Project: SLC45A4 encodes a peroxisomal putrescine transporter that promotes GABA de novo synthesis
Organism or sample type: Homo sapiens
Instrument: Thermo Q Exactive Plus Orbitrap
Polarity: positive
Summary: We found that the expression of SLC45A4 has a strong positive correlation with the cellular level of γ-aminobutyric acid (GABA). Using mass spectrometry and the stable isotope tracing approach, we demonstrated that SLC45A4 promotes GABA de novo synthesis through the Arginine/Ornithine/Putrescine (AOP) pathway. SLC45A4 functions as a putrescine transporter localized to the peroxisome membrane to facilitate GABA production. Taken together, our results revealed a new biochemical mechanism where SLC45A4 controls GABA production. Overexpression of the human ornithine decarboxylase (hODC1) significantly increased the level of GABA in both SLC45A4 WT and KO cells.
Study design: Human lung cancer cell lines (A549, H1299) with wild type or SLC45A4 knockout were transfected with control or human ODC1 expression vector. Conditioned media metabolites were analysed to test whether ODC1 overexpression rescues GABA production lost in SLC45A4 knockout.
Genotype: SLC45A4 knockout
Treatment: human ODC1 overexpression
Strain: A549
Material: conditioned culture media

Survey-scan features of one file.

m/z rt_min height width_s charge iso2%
449.287 1.19 1.4e5 5 1 -
458.347 1.19 7.8e4 6 - -
350.327 1.19 7.6e4 10 - -
502.374 1.19 7.4e4 7 - -
766.524 1.19 7.2e4 5 2 -
422.347 1.19 7.1e4 5 - -
227.200 1.19 6.8e4 6 - -
341.316 1.19 6.5e4 6 - -
526.432 1.19 6.4e4 7 - -
650.396 1.19 5.2e4 8 - -
527.401 1.19 4.8e4 4 - -
453.168 1.20 6.1e4 5 - -
238.165 1.20 5.1e4 3 - -
424.363 1.20 5.0e4 7 - -
460.270 1.20 7.7e4 7 - -
396.295 1.20 5.4e4 4 - -
209.139 1.20 4.3e4 2 - -
490.364 1.21 2.2e5 5 - -
493.313 1.21 1.1e5 5 - -
614.447 1.21 9.4e4 6 1 -
769.541 1.21 7.5e4 4 - -
537.340 1.21 6.4e4 4 - -
546.401 1.21 6.2e4 6 - -
581.366 1.21 5.5e4 1 - -
438.343 1.22 1.4e5 6 - -
526.396 1.22 1.0e5 6 - -
658.474 1.22 1.0e5 5 - -
570.422 1.22 9.1e4 6 1 -
438.379 1.22 8.8e4 9 - -
832.562 1.22 7.5e4 6 2 -
446.254 1.22 6.1e4 5 - -
427.304 1.22 5.8e4 5 - -
468.390 1.22 5.6e4 7 - -
496.348 1.22 5.6e4 5 - -
590.426 1.22 5.3e4 5 - -
302.196 1.22 5.0e4 14 - -
556.442 1.22 4.9e4 3 - -
409.281 1.22 4.9e4 6 - -
483.374 1.22 4.9e4 2 - -
326.378 1.23 9.6e4 5 - -
702.500 1.23 8.6e4 6 1 -
293.196 1.23 4.6e4 7 - -
129.018 1.23 4.1e4 7 - -
298.347 1.23 1.6e5 5 - -
830.547 1.23 5.7e4 5 - -
368.425 1.23 4.6e4 5 - -
91.055 1.23 4.0e4 8 - -
473.328 1.24 1.7e5 5 2 -
451.816 1.24 1.1e5 5 2 -
746.526 1.24 9.5e4 5 - -
723.512 1.24 7.5e4 9 - -
885.597 1.24 7.2e4 4 - -
742.495 1.24 6.7e4 6 - -
790.553 1.24 6.5e4 5 - -
468.317 1.24 6.3e4 5 - -
512.416 1.24 5.0e4 4 - -
512.343 1.24 4.9e4 3 - -
834.577 1.24 4.8e4 3 - -
376.306 1.24 4.7e4 3 - -
659.478 1.24 4.4e4 3 - -
874.574 1.24 4.3e4 2 - -
214.180 1.24 4.5e4 7 - -
354.264 1.24 4.2e4 5 - -
316.321 1.25 9.0e4 9 - -
786.521 1.25 6.1e4 5 - -
451.314 1.25 2.1e5 5 - -
884.594 1.25 1.4e5 5 - -
495.340 1.25 9.2e4 5 2 -
517.354 1.25 6.2e4 3 - -
284.331 1.25 5.6e4 5 - -
392.265 1.25 4.3e4 4 - -
240.152 1.25 4.1e4 3 - -
576.910 1.26 1.8e5 3 - -
595.934 1.26 1.7e5 2 - -
420.279 1.26 9.9e4 8 - -
406.280 1.26 8.2e4 6 - -
490.330 1.26 7.8e4 5 - -
928.620 1.26 7.4e4 5 - -
557.916 1.26 6.7e4 4 - -
540.890 1.26 6.6e4 4 - -
203.092 1.26 5.1e4 5 - -
534.358 1.26 4.9e4 2 - -
257.179 1.26 4.1e4 2 - -
282.191 1.26 4.0e4 6 - -
429.302 1.26 9.6e4 6 - -
256.014 1.26 6.2e4 4 - -
270.315 1.26 5.6e4 3 - -
224.186 1.26 4.5e4 7 - -
218.034 1.26 4.3e4 3 - -
226.144 1.26 4.3e4 3 - -
250.178 1.26 3.9e4 3 - -
86.061 1.27 4.7e4 7 - -
238.165 1.27 4.0e4 6 - -
689.456 1.28 7.9e4 4 - -
667.443 1.28 6.5e4 4 - -
725.485 1.28 4.2e4 2 - -
703.471 1.28 3.9e4 3 - -
565.376 1.29 6.4e4 4 - -
363.228 1.29 5.3e4 7 - -
168.102 1.29 4.7e4 17 - -
631.414 1.30 1.9e5 4 2 -
274.274 1.30 1.9e5 5 - -
609.401 1.30 1.3e5 4 2 -
711.468 1.30 8.8e4 4 2 -
587.387 1.30 8.5e4 4 2 -
760.584 1.30 6.6e4 5 - -
645.430 1.30 6.2e4 4 2 -
623.416 1.30 5.3e4 2 - -
601.404 1.30 5.0e4 3 - -
199.073 1.30 3.8e4 5 - -
777.508 1.30 4.9e4 3 2 -
653.427 1.31 1.8e5 4 2 -
733.481 1.31 7.9e4 4 2 -
689.957 1.31 7.7e4 3 - -
139.087 1.31 4.3e4 4 - -
675.440 1.32 2.2e5 5 2 -
697.453 1.32 2.1e5 5 2 -
304.285 1.32 5.6e4 5 - -
548.364 1.32 5.1e4 4 - -
223.154 1.32 3.8e4 5 - -
719.466 1.33 2.0e5 4 2 -
763.492 1.33 1.5e5 4 2 -
786.007 1.33 8.6e4 5 2 -
244.264 1.33 7.7e4 6 - -
807.518 1.33 6.9e4 5 2 -
755.495 1.33 6.3e4 5 2 -
413.250 1.33 4.2e4 2 - -
628.884 1.33 2.3e5 5 - -
741.479 1.33 1.7e5 5 2 -
297.217 1.33 8.7e4 13 - -
205.147 1.33 7.1e4 5 - -
328.212 1.33 6.7e4 12 - -
829.532 1.33 6.5e4 3 2 -
230.248 1.33 5.2e4 4 - -
636.416 1.33 4.7e4 4 - -
694.422 1.34 2.4e5 5 - -
496.340 1.34 2.0e5 5 - -
716.435 1.34 1.7e5 5 2 -
540.832 1.34 1.6e5 5 - -
524.371 1.34 1.6e5 4 1 -
738.950 1.34 7.8e4 6 2 -
563.347 1.34 6.7e4 5 - -
517.328 1.34 6.6e4 4 - -
760.461 1.34 6.3e4 5 2 -
369.223 1.34 6.0e4 5 - -
592.391 1.34 5.8e4 4 - -
703.575 1.34 5.4e4 3 - -
437.291 1.34 5.2e4 4 - -
155.118 1.34 5.0e4 20 - -
459.303 1.34 4.0e4 3 - -
785.505 1.34 9.9e4 6 - -
169.170 1.34 4.3e4 4 - -
344.207 1.34 4.0e4 2 - -
289.126 1.35 5.9e4 14 - -
242.100 1.35 5.2e4 9 - -
351.213 1.36 6.4e4 13 - -
443.273 1.36 5.8e4 7 - -
323.197 1.36 4.9e4 21 - -
194.147 1.36 4.1e4 2 - -
650.898 1.36 1.9e5 5 2 -
496.304 1.36 1.7e5 7 2 -
694.924 1.36 1.6e5 5 2 -
738.448 1.36 1.2e5 6 1 -
240.028 1.36 1.2e5 39 - -
473.301 1.36 7.4e4 8 - -
522.356 1.36 7.3e4 5 - -
608.386 1.36 7.1e4 18 - -
451.288 1.36 6.7e4 8 - -
305.157 1.36 6.0e4 16 - -
322.213 1.36 6.0e4 18 - -
497.343 1.36 5.7e4 3 - -
465.286 1.36 5.6e4 4 - -
460.311 1.36 5.2e4 4 - -
539.341 1.36 4.6e4 3 - -
416.249 1.37 8.4e4 17 - -
495.314 1.37 7.2e4 7 - -
430.265 1.37 6.9e4 15 - -
512.986 1.37 5.8e4 5 - -
421.260 1.37 5.6e4 5 - -
372.223 1.37 1.1e5 21 - -
105.043 1.37 9.9e4 39 - -
474.291 1.38 1.4e5 9 2 -
673.412 1.38 7.9e4 5 - -
652.411 1.38 6.0e4 13 - -
298.186 1.38 5.5e4 31 - -
226.144 1.38 4.9e4 18 - -
202.144 1.38 4.6e4 36 - -
323.040 1.38 4.4e4 10 - -
432.281 1.38 1.7e5 21 - -
261.131 1.38 1.4e5 17 - -
177.038 1.38 4.3e4 18 - -
97.992 1.38 4.0e4 11 - -
297.991 1.39 7.0e4 15 - -
242.023 1.39 4.7e4 49 - -
230.140 1.39 4.6e4 4 - -
235.018 1.39 4.0e4 12 - -
516.302 1.39 3.8e4 2 - -
128.954 1.40 1.1e5 19 - -
98.976 1.40 7.0e4 18 - -
309.217 1.40 5.5e4 25 - -
